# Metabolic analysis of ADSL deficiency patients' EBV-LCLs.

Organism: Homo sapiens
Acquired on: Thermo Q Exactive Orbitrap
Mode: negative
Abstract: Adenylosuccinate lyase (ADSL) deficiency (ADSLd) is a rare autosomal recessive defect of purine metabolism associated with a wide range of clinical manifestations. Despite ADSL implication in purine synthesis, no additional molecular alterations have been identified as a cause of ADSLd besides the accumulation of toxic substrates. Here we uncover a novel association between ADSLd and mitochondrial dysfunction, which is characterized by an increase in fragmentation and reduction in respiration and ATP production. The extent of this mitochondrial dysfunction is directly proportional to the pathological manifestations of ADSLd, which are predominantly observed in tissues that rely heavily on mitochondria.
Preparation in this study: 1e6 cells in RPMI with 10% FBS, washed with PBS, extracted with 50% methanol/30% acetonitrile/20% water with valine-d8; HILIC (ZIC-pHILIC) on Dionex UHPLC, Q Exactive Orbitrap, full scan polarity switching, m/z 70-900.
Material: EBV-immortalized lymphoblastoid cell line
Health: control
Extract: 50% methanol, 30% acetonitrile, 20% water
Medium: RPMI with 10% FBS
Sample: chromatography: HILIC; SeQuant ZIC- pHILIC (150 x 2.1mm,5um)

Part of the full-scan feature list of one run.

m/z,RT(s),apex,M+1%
117.929,933,1.1e6,-
87.045,936,1.1e6,-
93.035,939,3.0e6,-
116.929,941,6.4e6,-
91.022,941,1.8e6,-
143.108,941,9.9e5,-
172.958,946,1.3e6,-
94.981,947,5.9e6,-
173.104,947,4.0e6,7
87.045,947,1.2e6,-
237.125,947,1.1e6,-
194.906,948,8.8e6,-
116.929,948,7.2e6,-
195.906,948,1.4e6,8
93.035,950,3.0e6,-
143.108,950,9.3e5,-
94.981,956,5.9e6,-
96.970,961,3.9e6,-
87.045,961,1.2e6,-
143.108,971,9.5e5,-
84.009,977,9.6e5,-
87.045,992,1.1e6,-
143.108,994,9.3e5,-
87.045,997,1.1e6,-
94.981,1001,5.8e6,-
94.981,1007,5.6e6,-
94.981,1012,5.6e6,-
90.971,1018,2.0e6,-
94.981,1026,5.5e6,-
100.986,1026,3.9e6,-
90.971,1035,2.1e6,-
87.045,1035,1.2e6,-
194.906,1036,6.0e6,-
116.929,1036,4.4e6,-
195.906,1036,9.3e5,11
93.035,1051,2.7e6,-
90.971,1053,2.0e6,-
100.986,1054,5.3e6,-
91.022,1056,1.7e6,-
87.045,1056,1.2e6,-
143.108,1056,9.6e5,-
80.012,1068,3.4e6,-
96.988,1069,1.3e6,-
156.943,1069,1.0e6,-
101.061,1072,2.0e6,-
80.012,1074,6.0e6,3
93.035,1074,3.0e6,-
96.988,1079,3.4e6,-
80.012,1080,8.5e6,-
440.886,1080,2.5e6,-
91.022,1080,1.8e6,-
189.943,1080,1.0e6,-
654.789,1080,9.5e5,-
347.886,1082,2.1e7,5
206.950,1082,2.1e7,3
272.922,1082,1.2e7,4
484.851,1082,7.7e6,-
378.887,1082,4.2e6,6
356.905,1082,3.6e6,6
718.762,1082,3.5e6,13
389.878,1082,2.2e6,-
314.900,1082,1.9e6,-
168.973,1082,1.4e6,-
568.833,1082,1.3e6,-
462.869,1082,1.2e6,-
164.964,1082,1.2e6,-
124.002,1082,1.1e6,-
431.869,1082,1.0e6,-
579.809,1082,9.3e5,-
400.868,1083,6.5e7,5
440.861,1083,2.0e7,5
612.797,1083,1.4e7,7
824.727,1083,7.1e6,11
559.815,1083,3.0e6,9
348.388,1083,2.1e6,52
665.780,1083,2.0e6,11
401.370,1083,1.7e6,-
590.816,1083,1.7e6,-
368.384,1083,1.6e6,-
453.851,1083,1.5e6,-
84.991,1083,1.3e6,-
632.792,1083,1.2e6,-
334.889,1083,9.5e5,-
100.986,1084,8.7e7,1
166.957,1084,3.5e7,3
122.968,1084,2.7e7,2
506.833,1084,1.6e7,6
140.978,1084,1.3e7,2
80.012,1084,9.8e6,3
246.943,1084,2.0e6,-
652.790,1084,1.4e6,-
162.960,1085,1.2e8,1
228.932,1085,1.0e8,3
334.897,1085,5.6e7,4
294.904,1085,4.9e7,4
188.939,1085,4.3e7,-
184.968,1085,4.2e7,3
144.975,1085,2.5e7,3
268.925,1085,2.2e7,-
367.882,1085,1.8e7,5
312.915,1085,1.6e7,4
546.825,1085,7.2e6,7
96.988,1085,4.6e6,-
190.955,1085,3.2e6,-
256.927,1085,2.4e6,-
402.884,1085,1.3e6,-
685.775,1085,1.2e6,-
202.953,1087,3.6e6,-
296.919,1087,1.9e6,-
362.892,1087,1.6e6,-
171.960,1087,1.5e6,-
250.940,1087,1.2e6,-
187.955,1087,1.2e6,-
277.925,1087,1.2e6,-
204.971,1087,1.1e6,-
150.962,1087,1.1e6,-
293.920,1087,1.1e6,-
359.892,1087,1.0e6,-
375.870,1089,2.3e6,-
116.960,1089,2.1e6,-
840.701,1089,9.9e5,-
408.856,1091,3.0e6,8
355.873,1091,2.9e6,9
456.835,1092,2.8e6,7
522.807,1092,2.6e6,-
628.772,1092,2.0e6,11
500.825,1092,1.8e6,8
562.800,1092,1.4e6,-
100.986,1093,6.5e7,-
416.843,1093,8.2e6,5
350.871,1093,7.8e6,3
310.878,1094,1.1e7,4
94.981,1094,3.3e6,-
72.970,1094,1.3e6,-
372.878,1094,1.3e6,-
538.781,1094,1.0e6,-
394.861,1094,9.5e5,-
244.906,1096,1.7e7,2
95.986,1096,4.7e6,-
432.816,1096,2.9e6,6
288.896,1096,2.9e6,4
472.809,1096,9.5e5,-
204.913,1097,2.0e7,2
178.934,1097,1.2e7,1
366.845,1097,3.4e6,5
118.958,1097,1.4e6,-
222.924,1097,1.1e6,-
182.931,1098,1.1e7,2
200.942,1098,6.6e6,3
326.852,1098,5.3e6,5
304.870,1098,2.3e6,5
156.952,1098,1.8e6,-
382.819,1098,1.6e6,-
448.790,1098,1.5e6,-
87.045,1098,1.2e6,-
260.880,1099,8.6e6,3
138.942,1099,6.7e6,1
220.887,1101,1.7e7,3
94.981,1101,3.5e6,-
342.826,1101,3.0e6,4
404.827,1101,9.5e5,-
95.986,1102,8.1e6,-
276.854,1102,3.9e6,4
320.844,1102,2.8e6,4
101.061,1102,2.0e6,-
194.908,1102,1.7e6,-
358.800,1102,1.4e6,-
282.888,1102,1.1e6,-
420.801,1102,1.1e6,7
91.022,1103,1.9e6,-
139.976,1104,1.2e7,-
236.861,1104,8.6e6,2
93.035,1104,2.8e6,-
154.916,1104,2.6e6,-
336.818,1104,1.4e6,6
260.906,1104,1.3e6,-
298.862,1104,1.2e6,-
116.960,1106,2.9e7,1
160.949,1106,1.7e7,3
198.905,1106,7.3e6,2
72.970,1106,3.5e6,-
216.916,1106,2.1e6,3
90.971,1106,1.1e6,-
141.974,1106,9.8e5,-
93.035,1111,3.0e6,-
118.958,1112,1.3e6,-
94.981,1116,4.7e6,-
87.045,1116,1.1e6,-
100.986,1122,9.6e6,-
96.970,1124,1.9e6,-
94.981,1125,4.6e6,-
91.022,1132,1.7e6,-
116.929,1138,3.2e6,-
94.981,1140,4.8e6,-
90.971,1145,2.1e6,-
116.929,1149,5.0e6,-
194.906,1149,4.7e6,-
91.022,1149,1.7e6,-
87.045,1150,1.2e6,-
90.971,1165,2.2e6,-
94.981,1167,4.9e6,-
116.929,1179,1.0e6,-
116.929,1188,3.4e6,-
94.981,1190,4.8e6,-
90.971,1199,2.3e6,-
100.986,1204,4.0e6,-
90.972,1204,2.4e6,-
89.025,1213,1.0e6,-
91.022,1219,1.6e6,-
90.971,1221,2.4e6,-
87.045,1224,1.1e6,-
94.981,1229,4.6e6,-
91.022,1229,1.6e6,-
93.035,1230,2.8e6,-
94.981,1234,4.8e6,-
87.045,1235,1.1e6,-
94.993,1239,1.3e6,-
169.098,1244,1.1e6,9
94.981,1250,4.5e6,-
93.035,1259,2.7e6,-
94.981,1261,4.8e6,-
91.022,1261,1.6e6,-
116.929,1262,3.6e6,-
87.045,1262,1.1e6,-
93.035,1265,2.6e6,-
93.035,1274,2.9e6,-
94.981,1277,5.0e6,-
87.045,1281,1.2e6,-
94.981,1289,4.7e6,-
194.906,1292,2.5e6,-
87.045,1292,1.2e6,-
90.971,1292,1.1e6,-
116.929,1293,2.9e6,-
94.981,1295,4.7e6,-
91.022,1298,1.8e6,-
93.035,1299,3.2e6,-
87.045,1304,1.2e6,-
94.981,1307,4.6e6,-
87.045,1312,1.2e6,-
94.981,1313,4.5e6,-
93.035,1316,3.3e6,-
87.045,1322,1.2e6,-
87.045,1330,1.2e6,-
87.045,1336,1.2e6,-
94.981,1340,4.5e6,-
87.045,1354,1.2e6,-
84.009,1358,9.6e5,-
87.045,1363,1.3e6,-
94.981,1368,4.6e6,-
93.035,1372,3.4e6,-
87.045,1377,1.2e6,-
84.009,1391,9.4e5,-
91.022,1404,1.7e6,-
87.045,1406,1.2e6,-
84.009,1414,9.9e5,-
116.929,1419,2.0e6,-
194.906,1419,1.9e6,-
94.981,1420,4.8e6,-
87.045,1424,1.2e6,-
93.035,1429,3.4e6,-
94.981,1436,4.7e6,-
194.906,1437,1.2e6,-
116.929,1437,1.0e6,-
87.045,1439,1.3e6,-
87.045,1447,1.3e6,-
84.009,1451,9.9e5,-
172.958,1453,1.5e6,-
93.035,1457,3.5e6,-
87.045,1457,1.2e6,-
87.045,1464,1.2e6,-
93.035,1470,3.5e6,-
87.045,1471,1.3e6,-
194.906,1478,1.5e6,-
116.929,1478,1.3e6,-
91.022,1479,1.8e6,-
94.981,1481,5.0e6,-
87.045,1486,1.3e6,-
87.045,1495,1.2e6,-
